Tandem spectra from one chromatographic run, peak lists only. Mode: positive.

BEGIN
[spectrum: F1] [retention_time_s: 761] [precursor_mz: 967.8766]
m/z (Th),Height
667.6092,100
967.8707,89
949.8565,20
401.3529,16
386.3404,15
403.3672,14
384.3249,13
647.6416,3
665.5967,2
END

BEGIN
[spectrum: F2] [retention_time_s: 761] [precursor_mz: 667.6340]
m/z (Th),Height
667.6255,100
649.6428,90
386.3396,26
384.3269,14
382.3932,10
383.3916,8
631.6183,8
385.4074,8
384.3999,7
403.3655,7
105.0705,5
401.3503,5
385.3330,4
381.3900,4
282.2864,3
100.1147,3
409.3853,3
283.2831,2
301.2971,2
365.3543,2
622.6345,2
355.3090,2
END

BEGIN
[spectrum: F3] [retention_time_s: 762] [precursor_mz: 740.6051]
m/z (Th),Height
645.6266,100
681.6437,67
381.3828,27
663.6346,22
364.3580,6
100.1125,4
END

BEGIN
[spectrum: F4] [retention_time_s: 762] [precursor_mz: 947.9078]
m/z (Th),Height
947.9072,100
647.6405,80
929.8930,11
383.3967,6
381.3820,5
645.6233,2
364.3552,2
END

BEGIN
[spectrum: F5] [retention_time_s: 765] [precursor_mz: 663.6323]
m/z (Th),Height
645.6193,100
663.6324,58
381.3766,51
495.2642,41
551.3032,37
383.3956,26
381.3921,23
364.3500,15
100.1108,12
645.5897,10
END

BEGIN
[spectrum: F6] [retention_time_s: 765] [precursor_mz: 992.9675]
m/z (Th),Height
947.9073,100
647.6508,54
647.6235,27
947.9424,21
929.8795,15
383.3971,11
947.8478,9
929.8977,6
723.5667,5
663.4607,5
992.9641,5
647.6814,4
END

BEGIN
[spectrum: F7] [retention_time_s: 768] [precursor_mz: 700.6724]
m/z (Th),Height
665.5934,100
384.3245,50
401.3513,34
683.6128,33
386.3414,6
664.5818,5
355.2962,5
400.3593,4
700.6654,4
682.6233,4
105.0707,3
641.5912,3
403.3703,3
358.3091,2
417.3779,2
END

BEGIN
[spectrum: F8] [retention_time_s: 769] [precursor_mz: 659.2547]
m/z (Th),Height
659.2589,100
642.6012,33
641.5877,28
359.3157,15
386.3350,10
387.3450,10
358.3071,10
640.5641,7
403.3675,5
404.3661,5
105.0718,4
385.3235,4
641.5524,3
360.3277,3
381.2716,3
376.3526,3
375.3322,2
359.3373,2
402.3637,2
602.2389,2
545.1735,2
529.2017,2
106.0714,2
642.4653,2
384.3363,2
195.0353,2
145.0686,2
358.2882,2
558.2446,2
384.3197,1
381.3158,1
377.3544,1
402.3431,1
228.2013,1
182.0908,1
377.3133,1
END

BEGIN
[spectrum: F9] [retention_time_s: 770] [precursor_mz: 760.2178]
m/z (Th),Height
665.5945,100
701.6143,54
384.3251,32
401.3505,29
683.5989,23
760.2245,4
355.2979,3
END

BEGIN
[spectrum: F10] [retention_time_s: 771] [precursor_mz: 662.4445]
m/z (Th),Height
662.4406,100
644.5896,12
617.4323,8
133.0838,4
617.4116,4
395.1976,3
161.0805,3
73.0315,3
291.2296,2
117.0900,2
85.1053,1
165.0889,1
END

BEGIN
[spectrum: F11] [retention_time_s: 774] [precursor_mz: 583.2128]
m/z (Th),Height
583.2133,100
498.1971,67
195.0350,46
413.1915,34
371.0599,17
515.1931,12
515.2297,10
257.1445,8
163.0777,8
134.0638,5
107.9701,4
116.9668,4
145.0713,4
89.0620,4
498.2327,4
441.1513,4
409.1960,3
353.1340,3
242.2845,3
101.0638,3
122.1021,2
389.0598,2
END

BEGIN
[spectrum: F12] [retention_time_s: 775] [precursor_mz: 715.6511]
m/z (Th),Height
670.6397,100
387.3448,78
697.6469,47
715.6420,42
404.3708,35
386.3327,28
415.3767,17
698.6606,17
679.6018,16
105.0679,14
404.3842,10
384.3253,10
403.3624,8
697.6043,8
680.3218,8
679.6386,8
669.6388,8
679.5787,7
386.3544,6
80.0507,6
159.1159,5
145.0661,5
402.3503,4
698.6130,3
698.6727,3
74.1009,3
416.4059,2
401.3522,2
399.3315,2
END

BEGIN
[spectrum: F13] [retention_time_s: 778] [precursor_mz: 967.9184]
m/z (Th),Height
665.5947,100
401.3511,28
384.3242,25
949.8650,17
683.6079,11
667.6053,10
386.3394,2
END

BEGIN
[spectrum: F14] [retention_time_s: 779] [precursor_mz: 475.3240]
m/z (Th),Height
386.2032,100
376.2657,79
130.1250,70
353.1346,57
429.2790,42
100.1094,41
102.1253,15
103.0841,10
END

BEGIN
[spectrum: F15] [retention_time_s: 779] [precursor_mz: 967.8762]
m/z (Th),Height
665.5959,100
967.8756,95
401.3514,26
384.3253,23
949.8665,19
683.6000,16
667.6103,9
355.3025,2
END

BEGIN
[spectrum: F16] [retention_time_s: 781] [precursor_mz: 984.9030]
m/z (Th),Height
967.8751,100
665.5958,88
401.3535,24
384.3260,18
666.5952,17
949.8546,17
683.6030,14
667.6155,7
402.3557,2
966.8497,2
END

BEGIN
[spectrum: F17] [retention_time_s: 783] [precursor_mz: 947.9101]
m/z (Th),Height
947.9095,100
645.6232,68
663.6365,14
647.6398,8
381.3814,8
929.8966,6
929.9286,5
929.8687,3
364.3561,3
100.1163,2
383.3911,1
944.9005,1
END

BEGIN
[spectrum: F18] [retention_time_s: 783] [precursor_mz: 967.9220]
m/z (Th),Height
665.5950,100
401.3525,29
384.3266,27
949.8647,18
683.6069,12
667.6147,10
END

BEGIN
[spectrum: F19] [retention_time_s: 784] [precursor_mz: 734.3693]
m/z (Th),Height
717.3265,100
681.5861,69
663.5668,36
717.5934,33
717.3680,33
681.6323,25
384.3244,24
717.6202,20
173.0834,20
667.5840,16
345.1555,15
385.3338,14
417.3300,11
699.5725,11
699.6174,11
667.6162,11
105.0757,9
155.0726,7
117.0686,6
401.3479,6
401.3677,6
703.6423,6
390.2207,5
133.0846,5
227.1304,4
717.6459,4
372.3133,3
END

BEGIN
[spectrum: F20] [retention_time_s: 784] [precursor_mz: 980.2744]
m/z (Th),Height
980.2756,100
429.0845,28
281.0502,21
355.0711,17
503.1028,17
341.0164,12
221.0847,10
415.0319,6
295.1053,4
207.0313,3
147.0650,3
369.1255,2
963.2346,2
266.9985,2
963.2643,1
299.0700,1
400.9846,1
326.9640,1
73.0485,1
END

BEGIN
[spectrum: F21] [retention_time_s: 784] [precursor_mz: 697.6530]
m/z (Th),Height
697.6489,100
386.3383,84
414.3709,67
403.3666,32
431.3972,16
381.3789,12
679.6384,12
105.0713,11
661.6141,10
620.6021,10
100.1139,9
648.6423,8
643.6231,8
643.5998,7
620.6356,5
397.3807,4
218.1611,4
643.5693,3
638.6019,3
585.4698,3
221.0843,3
431.4144,3
638.6294,2
381.3948,2
END

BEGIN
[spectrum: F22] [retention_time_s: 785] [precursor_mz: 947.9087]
m/z (Th),Height
947.9075,100
645.6260,76
663.6384,13
929.9000,12
381.3827,11
647.6421,4
364.3616,3
END

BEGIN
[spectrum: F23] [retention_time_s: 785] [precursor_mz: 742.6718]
m/z (Th),Height
697.6511,100
414.3695,44
386.3389,42
431.4020,41
683.6533,29
647.6317,27
665.6088,22
683.6042,21
665.5545,10
384.3069,9
384.3269,9
382.3828,9
403.3576,8
403.3693,6
401.3376,6
697.7176,6
383.3874,6
667.5948,6
665.6365,6
80.0503,5
647.6029,4
105.0718,2
END

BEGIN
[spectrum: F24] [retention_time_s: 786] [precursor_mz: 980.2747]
m/z (Th),Height
980.2756,100
429.0880,30
503.1074,23
281.0523,21
355.0704,15
221.0832,13
341.0189,11
415.0386,7
963.2159,3
295.1063,3
147.0674,3
207.0323,2
369.1183,2
400.9825,2
267.0011,1
73.0486,1
326.9637,1
324.9876,1
END

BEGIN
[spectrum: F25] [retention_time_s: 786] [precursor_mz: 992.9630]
m/z (Th),Height
947.8967,100
645.6289,46
947.9435,19
663.6433,12
663.6122,6
992.9667,5
929.8821,4
647.6362,4
281.0536,3
646.6443,2
END

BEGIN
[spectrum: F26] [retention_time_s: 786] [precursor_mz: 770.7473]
m/z (Th),Height
770.7427,100
414.3753,64
645.6286,62
403.3629,37
684.6147,32
74.0977,32
697.6437,28
386.3362,24
102.1274,23
386.3559,23
666.5993,16
663.6425,16
653.6053,16
681.6146,12
385.3299,9
105.0719,3
90.0910,3
86.0969,3
END

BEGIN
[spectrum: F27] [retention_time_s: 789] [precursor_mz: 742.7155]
m/z (Th),Height
697.6534,100
742.7146,72
665.6031,72
414.3723,49
683.6440,43
386.3413,41
647.6381,33
384.3285,26
431.3959,20
401.3524,20
403.3695,18
383.3860,9
647.6125,9
381.3861,8
105.0715,8
683.6750,8
683.5836,7
382.3863,7
667.6090,6
74.0980,6
553.5052,5
646.6194,5
685.6567,4
365.3584,4
682.6492,4
682.6744,4
367.2999,4
366.3741,3
364.3748,3
665.6967,3
645.6140,3
707.5200,2
515.1815,2
663.4247,2
643.6165,2
80.0500,2
END

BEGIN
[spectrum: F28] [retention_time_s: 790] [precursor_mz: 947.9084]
m/z (Th),Height
947.9088,100
645.6267,64
663.6348,12
929.9072,10
381.3829,8
647.6504,6
364.3539,3
647.6230,2
END

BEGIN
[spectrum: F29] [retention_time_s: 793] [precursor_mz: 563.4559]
m/z (Th),Height
546.2593,100
360.3270,83
276.2304,75
563.4537,62
318.2815,47
173.0816,19
282.2771,18
174.0824,14
318.2946,12
381.2851,12
94.0645,9
155.0731,9
156.0732,8
345.1497,8
339.2307,7
247.2507,6
547.2787,5
521.4219,5
191.1116,4
111.0453,4
95.0837,4
327.2479,4
218.1122,3
360.2989,3
195.0315,3
178.1581,3
173.1283,3
237.0850,3
83.0523,2
228.2052,2
111.0814,2
374.1778,2
END

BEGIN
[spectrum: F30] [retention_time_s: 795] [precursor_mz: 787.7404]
m/z (Th),Height
102.1276,100
670.6045,41
703.6068,35
787.7331,29
703.2883,28
195.0086,18
103.1324,13
74.0991,9
769.4861,7
402.3655,5
122.0950,3
88.1133,2
END

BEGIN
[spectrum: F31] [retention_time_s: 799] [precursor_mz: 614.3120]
m/z (Th),Height
80.0510,100
359.0675,62
269.0014,37
227.2022,32
357.0667,31
267.0031,25
145.0676,21
413.1876,20
358.0685,19
357.0963,19
336.1638,18
376.3352,15
223.0878,11
358.0562,10
357.0547,10
614.3105,9
147.0691,9
227.1953,8
71.0888,6
597.3069,6
555.2892,6
133.0612,6
133.0873,6
107.0531,5
89.0590,5
282.0613,4
207.0986,4
46.0751,3
134.0675,3
END

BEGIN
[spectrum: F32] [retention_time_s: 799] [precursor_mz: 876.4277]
m/z (Th),Height
682.6397,100
646.6310,76
577.5129,39
603.5169,21
876.4160,20
664.6568,19
195.0376,18
163.0811,13
681.6492,10
664.6273,10
603.5363,9
147.0802,9
723.5976,8
646.6053,7
353.1410,7
171.0827,6
251.1108,6
382.3764,6
363.1498,5
214.2491,4
107.0487,4
177.0899,4
381.3648,4
196.0295,3
682.6951,2
END

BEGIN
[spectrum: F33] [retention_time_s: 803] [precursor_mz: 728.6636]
m/z (Th),Height
669.6239,100
683.6552,96
665.6086,87
386.3394,84
647.6268,62
403.3687,40
401.3495,29
384.3286,28
665.5717,16
383.3863,11
682.6562,11
711.6327,10
412.3613,9
355.3104,7
105.0702,6
693.6332,6
683.6978,6
693.6661,5
382.3994,5
381.3884,5
429.3812,5
669.5792,5
665.6581,5
647.6721,5
382.3830,4
365.3559,4
131.0838,4
710.6810,4
670.6407,4
669.6973,4
664.6335,4
364.3582,4
325.1460,3
665.6808,3
247.2404,3
100.1135,3
END

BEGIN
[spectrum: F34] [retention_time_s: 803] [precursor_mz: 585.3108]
m/z (Th),Height
195.0368,100
116.9676,24
181.0865,14
133.0652,14
145.0629,13
237.0753,8
196.0987,7
107.0477,6
568.4065,3
517.2199,3
121.0626,2
57.0720,2
END

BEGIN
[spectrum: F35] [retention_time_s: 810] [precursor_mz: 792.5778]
m/z (Th),Height
603.5272,100
707.6084,58
724.5817,19
724.6109,19
792.5746,8
265.2496,4
395.1922,4
667.5919,3
707.5562,3
703.6243,3
111.0918,3
604.5410,2
339.2888,2
469.2564,2
END

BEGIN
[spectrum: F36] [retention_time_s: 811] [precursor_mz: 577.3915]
m/z (Th),Height
577.3902,100
395.1832,16
102.1263,3
195.0330,1
END

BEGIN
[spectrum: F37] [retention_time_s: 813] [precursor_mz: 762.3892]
m/z (Th),Height
667.6054,100
703.6242,65
402.3547,22
666.5902,22
401.3486,21
702.6183,19
762.3785,18
745.3716,18
385.3312,17
384.3242,16
681.6042,14
666.6180,11
665.5868,11
717.6025,11
685.6374,9
685.6179,8
682.4978,7
386.3310,7
685.5842,7
173.0809,7
403.3436,6
684.6265,5
403.3607,5
386.3197,5
684.5884,4
677.2567,4
281.0457,4
227.1215,3
201.1107,3
356.2932,3
390.2209,3
745.5623,3
701.5936,3
386.3589,3
373.1819,3
345.1548,2
END

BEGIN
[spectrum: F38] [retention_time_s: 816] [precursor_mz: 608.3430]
m/z (Th),Height
563.4612,100
414.2669,39
276.2327,33
360.3145,26
510.4390,19
279.0981,17
591.4451,17
74.0978,17
360.3349,12
318.2780,11
86.0951,10
548.3653,10
282.2835,9
89.0621,9
98.9871,8
195.0357,8
133.0864,7
549.3696,6
510.4057,6
177.1041,4
563.4274,3
395.1706,3
353.1242,3
353.1428,3
330.1586,3
END

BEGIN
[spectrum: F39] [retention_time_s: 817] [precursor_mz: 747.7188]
m/z (Th),Height
666.5972,100
702.6197,53
684.6009,26
385.3299,23
384.3253,19
402.3553,19
401.3517,14
665.5993,5
356.3065,3
701.6131,2
END

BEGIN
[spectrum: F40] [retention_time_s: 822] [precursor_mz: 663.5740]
m/z (Th),Height
645.6257,100
663.5834,90
381.3824,49
495.2599,20
607.3997,11
551.3333,10
439.1942,8
100.1127,8
551.3163,8
364.3494,7
607.3726,6
383.1417,3
645.6773,2
564.4623,2
117.1377,2
END

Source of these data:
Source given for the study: unidentified soil organisms
Mass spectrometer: TripleTOF 5600
Study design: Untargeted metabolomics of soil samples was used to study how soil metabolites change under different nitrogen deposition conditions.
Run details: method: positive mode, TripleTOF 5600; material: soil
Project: Nitrogen deposition soil samples
